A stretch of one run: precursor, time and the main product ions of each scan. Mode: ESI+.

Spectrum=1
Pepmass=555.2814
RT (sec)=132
Ion m/z	int
124.9997	4
184.0736	100
506.3620	5
513.2320	5
524.3709	47

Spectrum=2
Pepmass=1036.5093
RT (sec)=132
Ion m/z	int
119.0853	5
397.2023	4
411.1808	3
503.3069	19
531.2740	100
547.2656	4
548.3002	52
716.5528	94
1036.5123	32

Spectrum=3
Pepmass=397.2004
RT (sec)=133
Ion m/z	int
119.0843	53
196.1228	4
197.1326	9
198.1283	4
263.1343	9
283.1626	3
296.1953	11
301.2107	100
313.2015	14
314.2086	29
315.8590	4
331.2113	19
332.2176	44
352.3138	6
355.2278	4
356.2159	7
374.1981	5
374.2267	6
374.2592	6
380.3250	10
397.2024	39

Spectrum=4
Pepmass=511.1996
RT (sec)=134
Ion m/z	int
184.0728	5
185.0763	2
399.3056	15
413.2328	1
413.2623	2
455.1352	23
493.3449	2
511.1977	100

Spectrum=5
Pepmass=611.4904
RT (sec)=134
Ion m/z	int
119.0844	6
133.0636	5
184.0721	4
263.1273	6
295.1937	8
313.2032	40
331.2151	52
342.3069	5
373.2257	4
397.2002	10
411.1798	8
472.3058	10
524.3690	12
531.1697	4
531.2734	100
531.3815	31
551.4329	61
553.2545	10
569.4424	10

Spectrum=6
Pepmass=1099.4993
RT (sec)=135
Ion m/z	int
553.2545	12
569.2298	100
1083.5195	4
1099.4962	25

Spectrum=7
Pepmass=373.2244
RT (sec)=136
Ion m/z	int
246.2292	7
264.2394	8
313.2055	14
331.2155	19
338.2784	8
355.2808	100
356.2883	5

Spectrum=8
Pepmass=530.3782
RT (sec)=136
Ion m/z	int
124.9990	3
184.0728	60
185.0762	15
274.2732	6
341.3038	11
342.3054	2
347.3123	4
471.3029	24
507.3646	6
525.3732	70
530.3779	100

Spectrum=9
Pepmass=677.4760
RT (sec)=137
Ion m/z	int
133.0857	3
459.2773	26
616.1747	5
617.1796	61
672.4152	4
672.5245	91
677.4797	100

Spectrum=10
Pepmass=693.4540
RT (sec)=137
Ion m/z	int
459.2802	4
573.4151	14
591.4343	3
616.1835	4
617.1776	51
651.4381	4
672.5259	20
677.4784	100
693.4537	97

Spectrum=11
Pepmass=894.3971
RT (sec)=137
Ion m/z	int
521.1426	3
573.4150	5
594.1667	5
612.1762	2
617.1758	8
638.1579	6
651.4357	3
656.1696	68
672.5248	3
677.4753	13
693.4532	40
894.3972	100

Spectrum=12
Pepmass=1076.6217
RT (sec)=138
Ion m/z	int
487.2747	5
521.1399	5
546.3507	79
594.1661	8
656.1669	100
677.4833	5
693.4516	14
894.3960	80
1076.6162	37

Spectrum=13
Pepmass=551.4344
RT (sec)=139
Ion m/z	int
119.0844	4
146.9811	6
184.0721	5
341.3040	20
487.2783	100
534.2899	11
546.3524	86
551.4318	4

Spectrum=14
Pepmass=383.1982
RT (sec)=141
Ion m/z	int
57.0721	1
83.0490	2
119.0851	6
135.0195	1
147.0800	2
147.1160	3
159.0189	2
195.0407	1
211.0498	3
215.0823	1
292.9863	2
301.2089	1
323.1788	2
327.1372	2
331.2172	1
365.3212	1
377.2662	25
383.1978	100

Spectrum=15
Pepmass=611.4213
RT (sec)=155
Ion m/z	int
203.1425	4
219.1741	100
524.3717	15
583.3842	29
611.4152	37

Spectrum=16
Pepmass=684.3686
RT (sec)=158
Ion m/z	int
525.1809	6
527.1855	2
581.2422	17
582.2450	2
583.2474	7
637.3040	20
638.3047	2
639.3105	17
643.3143	2
661.3236	19
682.3624	51
684.3678	100

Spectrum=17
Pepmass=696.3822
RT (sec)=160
Ion m/z	int
59.0618	65
60.0652	6
60.0836	8
393.0815	5
525.1769	7
581.2411	35
637.3041	100
638.3133	16
654.1656	4
654.3408	4
659.2843	20
675.2595	46
693.1401	4
694.1398	7

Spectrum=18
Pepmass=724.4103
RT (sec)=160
Ion m/z	int
88.0761	1
88.1130	23
581.2419	1
637.3043	3
695.3573	3
696.3644	12
724.4091	100

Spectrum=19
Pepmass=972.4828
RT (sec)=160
Ion m/z	int
581.2430	15
637.3041	100
638.3123	22
654.3311	38
655.3371	6
972.4847	28

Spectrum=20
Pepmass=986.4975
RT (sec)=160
Ion m/z	int
525.1781	4
581.2421	27
582.2452	4
637.3049	100
638.3083	15
654.3317	7
682.3620	23

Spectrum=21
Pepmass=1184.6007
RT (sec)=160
Ion m/z	int
397.2017	4
531.2752	100
548.3013	12
637.3062	14
682.3619	5
1184.6007	43

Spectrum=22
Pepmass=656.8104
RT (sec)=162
Ion m/z	int
525.1788	4
526.1826	4
527.1851	9
581.2413	16
582.2449	10
583.2483	38
584.2507	8
637.3048	44
638.3074	7
639.3115	100
640.3137	26
654.3302	6
656.8097	5

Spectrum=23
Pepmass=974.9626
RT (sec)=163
Ion m/z	int
581.2409	13
583.2490	3
637.3047	100
638.3071	21
639.3113	10
640.3123	5
654.3298	19
655.3330	4
656.8095	7
659.2864	68
660.2900	9
974.9614	41

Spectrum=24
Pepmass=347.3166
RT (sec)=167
Ion m/z	int
58.0665	4
89.0593	13
89.0697	19
121.1086	8
137.1023	4
147.1184	4
151.0967	100
155.1108	4
157.0135	11
162.1290	6
175.0255	6
183.0445	5
204.0635	7
220.1103	5
225.0554	3
227.0639	5
246.1494	5
263.0306	8
263.0977	4
264.0933	6
270.1866	4
287.1351	6
287.2242	12
302.9726	22
302.9903	4
303.0259	6
305.2386	18
329.1762	8

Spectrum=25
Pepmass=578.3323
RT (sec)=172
Ion m/z	int
119.0850	24
120.0886	10
133.0645	6
263.1267	15
264.1311	3
307.1175	4
397.1979	12
398.2054	3
399.2082	4
411.1812	6
531.2733	100
532.2805	11
533.2800	67
576.3310	32
578.3392	32

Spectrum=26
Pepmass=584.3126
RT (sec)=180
Ion m/z	int
159.0804	18
175.0136	5
231.0761	5
253.1215	4
357.0699	5
373.0993	7
483.1917	12
539.2548	100
556.2655	12
556.4455	4
584.3113	43

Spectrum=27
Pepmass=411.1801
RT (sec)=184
Ion m/z	int
133.0637	73
149.0215	53
167.0329	4
279.1632	52
329.2423	25
351.3058	10
391.2808	26
397.1984	100
397.2620	28
397.2837	14
397.3062	52
411.1860	42

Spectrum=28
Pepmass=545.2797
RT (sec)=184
Ion m/z	int
119.0849	7
133.0650	4
183.0414	5
229.0012	9
263.1277	10
397.1994	7
411.1767	5
435.1692	28
531.2726	100
545.2775	11

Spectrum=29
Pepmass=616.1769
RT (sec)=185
Ion m/z	int
397.1995	2
531.2756	18
553.2513	4
557.1635	10
576.3298	7
589.3280	36
589.4200	1
598.1646	1
614.2169	2
616.1760	100

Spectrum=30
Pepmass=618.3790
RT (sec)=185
Ion m/z	int
88.0760	3
88.1123	34
119.0857	4
498.1477	4
531.2745	12
557.1611	16
573.3259	4
576.3309	5
589.3288	19
616.1757	100
616.4475	4
618.3760	39

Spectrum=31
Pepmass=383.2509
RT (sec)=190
Ion m/z	int
323.2255	11
341.2351	67
359.2453	48
367.2803	100
383.2537	67

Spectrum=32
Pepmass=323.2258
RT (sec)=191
Ion m/z	int
56.9677	5
84.0825	5
127.0903	4
217.1329	8
245.1026	2
271.1508	6
302.0741	4
302.3083	38
323.2265	100

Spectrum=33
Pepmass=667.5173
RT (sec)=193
Ion m/z	int
203.1411	5
219.1736	100
327.2188	6
341.2330	8
345.2288	5
359.2460	6
580.3763	5
597.4000	22
607.4935	9
667.5160	71

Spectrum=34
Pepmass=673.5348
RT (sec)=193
Ion m/z	int
219.1733	7
327.2217	8
329.2417	100
341.2366	10
345.2313	7
359.2443	8
367.2809	17
389.2613	4
597.4008	6
607.4940	7
667.5159	59
673.5309	70

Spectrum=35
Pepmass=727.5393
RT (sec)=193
Ion m/z	int
327.2198	7
341.2345	4
345.2289	5
383.2507	8
443.2664	22
607.4981	8
667.5168	100
719.5590	81
727.5383	11

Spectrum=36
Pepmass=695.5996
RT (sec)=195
Ion m/z	int
350.3039	5
351.3073	100
580.5363	3
618.3273	38
695.5980	29

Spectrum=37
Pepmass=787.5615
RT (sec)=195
Ion m/z	int
327.2202	10
345.2313	9
350.3064	3
351.3065	48
383.2464	7
401.2554	7
443.2663	81
461.2798	4
635.4867	8
653.5002	8
667.5161	16
695.5971	16
727.5365	34
787.5582	100

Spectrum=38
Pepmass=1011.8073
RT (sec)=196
Ion m/z	int
443.2655	6
653.5014	3
667.5174	88
727.5380	15
787.5586	8
1011.8098	100

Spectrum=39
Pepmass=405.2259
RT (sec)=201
Ion m/z	int
149.0229	100
167.0334	11
279.1583	5
367.2841	8
383.3301	7
391.2841	27

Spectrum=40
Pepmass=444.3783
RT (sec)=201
Ion m/z	int
59.0619	78
118.1048	5
147.0831	7
149.0228	91
167.0341	16
209.0797	8
279.1540	32
279.1650	5
342.2396	5
360.2528	8
367.2812	8
391.2838	100
436.3208	9
436.3421	93
444.3848	32

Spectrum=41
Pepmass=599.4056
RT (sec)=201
Ion m/z	int
219.1737	80
220.1767	100
221.1795	43
427.3098	8
436.3378	10
436.3621	6
444.3781	4
472.1930	4
478.2418	10
478.3236	10
478.3517	10
478.3920	27
478.4332	8
582.3688	7
599.4140	52

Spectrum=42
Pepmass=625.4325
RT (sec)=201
Ion m/z	int
219.1741	13
220.1777	14
221.1794	6
436.3474	1
478.3794	2
478.3962	1
537.2100	2
562.3140	1
580.5065	2
582.3613	2
599.3928	6
599.4162	2
599.4633	7
599.4802	3
625.4300	100

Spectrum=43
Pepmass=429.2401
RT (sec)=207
Ion m/z	int
284.2933	18
425.3251	100
429.2400	18

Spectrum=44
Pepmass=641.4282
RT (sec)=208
Ion m/z	int
165.0311	3
219.1733	71
337.0197	9
353.1873	16
393.0847	9
425.3227	7
525.1681	4
525.2153	6
560.4146	6
578.4204	58
581.2747	29
624.3876	4
637.3059	83
637.3389	100
641.4264	37

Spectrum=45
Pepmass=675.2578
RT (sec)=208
Ion m/z	int
525.2120	3
581.2429	5
615.1875	11
616.1800	9
617.1850	8
637.3052	100
654.3358	9
654.3645	4
659.2864	71
659.3218	40
675.2614	83

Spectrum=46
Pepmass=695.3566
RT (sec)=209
Ion m/z	int
59.0616	7
353.1854	2
580.5454	4
581.2805	3
637.3414	18
675.2548	2
682.3649	49
695.3601	100

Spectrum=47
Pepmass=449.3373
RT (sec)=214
Ion m/z	int
59.0624	100
149.0246	9
150.0259	10
151.0286	5
168.0366	3
393.2935	18
449.3362	41

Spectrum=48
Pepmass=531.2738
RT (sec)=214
Ion m/z	int
119.0851	57
133.0643	15
235.1466	3
243.1024	3
263.1256	5
307.1168	4
397.2003	10
411.1795	4
478.3865	32
531.2723	100

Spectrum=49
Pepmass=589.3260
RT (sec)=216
Ion m/z	int
59.0622	25
133.0654	3
397.2033	10
411.1814	6
531.2728	80
559.4714	3
576.3339	46
576.4236	4
589.3281	100

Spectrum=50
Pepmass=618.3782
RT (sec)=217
Ion m/z	int
88.1125	8
557.1640	20
616.1754	100
618.3810	26

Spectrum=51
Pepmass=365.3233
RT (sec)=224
Ion m/z	int
99.0635	2
298.3093	48
323.2079	2
343.1748	2
343.2660	2
343.3732	2
348.1522	2
365.3224	100

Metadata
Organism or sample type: Mus musculus
Sample: time: 10 months; treatment: maternal Mediterranean diet plus BPA; material: plasma
Study: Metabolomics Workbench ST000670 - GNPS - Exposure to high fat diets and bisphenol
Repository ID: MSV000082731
